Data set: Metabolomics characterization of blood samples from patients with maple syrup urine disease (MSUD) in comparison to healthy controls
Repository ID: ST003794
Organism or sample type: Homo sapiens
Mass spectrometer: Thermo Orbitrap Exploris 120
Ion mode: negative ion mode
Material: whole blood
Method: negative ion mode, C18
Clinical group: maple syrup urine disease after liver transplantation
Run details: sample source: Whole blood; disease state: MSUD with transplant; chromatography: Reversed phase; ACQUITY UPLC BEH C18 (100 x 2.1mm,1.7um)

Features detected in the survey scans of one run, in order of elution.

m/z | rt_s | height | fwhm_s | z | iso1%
189.0191 | 219 | 7.6e4 | 4 | - | -
220.0353 | 219 | 7.5e4 | 3 | - | -
162.9337 | 219 | 7.0e4 | 2 | - | -
152.9863 | 219 | 6.5e4 | 5 | - | -
245.0490 | 219 | 6.5e4 | 4 | - | -
147.9465 | 219 | 5.8e4 | 16 | - | -
221.0232 | 219 | 3.9e5 | 3 | - | -
176.0591 | 219 | 1.9e5 | 4 | - | -
203.9461 | 219 | 1.9e5 | 24 | - | -
142.9249 | 219 | 1.7e5 | 20 | - | -
145.0293 | 219 | 1.5e5 | 5 | - | -
144.0329 | 219 | 1.2e5 | 3 | - | -
274.0611 | 219 | 8.8e4 | 3 | - | -
238.0374 | 219 | 8.0e4 | 2 | - | -
234.0424 | 219 | 7.8e4 | 2 | - | -
193.0340 | 219 | 7.4e4 | 3 | - | -
243.9581 | 219 | 6.3e4 | 3 | - | -
220.0268 | 219 | 4.6e5 | 3 | 1 | 15
165.0383 | 219 | 2.3e5 | 4 | - | -
609.2476 | 219 | 1.3e5 | 3 | 2 | 99
151.0199 | 219 | 1.1e5 | 8 | - | -
192.0347 | 219 | 1.1e5 | 5 | - | -
158.0486 | 219 | 8.1e4 | 2 | - | -
204.0540 | 219 | 8.1e4 | 4 | - | -
265.0300 | 219 | 7.8e4 | 3 | - | -
182.9969 | 219 | 6.5e4 | 4 | - | -
282.8556 | 219 | 6.3e4 | 3 | - | -
233.0429 | 219 | 4.5e5 | 4 | - | -
260.8736 | 219 | 3.1e5 | 4 | - | -
231.0504 | 219 | 3.0e5 | 6 | - | -
589.2851 | 219 | 2.1e5 | 4 | 2 | 70
264.0338 | 219 | 1.1e5 | 3 | - | -
150.0235 | 219 | 8.4e4 | 8 | - | -
235.0387 | 219 | 6.8e4 | 2 | - | -
595.8052 | 219 | 6.7e4 | 4 | - | -
153.0155 | 219 | 5.9e4 | 7 | - | -
524.2996 | 220 | 1.6e5 | 5 | 1 | 31
193.0309 | 220 | 1.0e5 | 5 | - | -
559.2926 | 220 | 9.2e4 | 3 | 2 | 51
506.2470 | 220 | 7.4e4 | 3 | 2 | 40
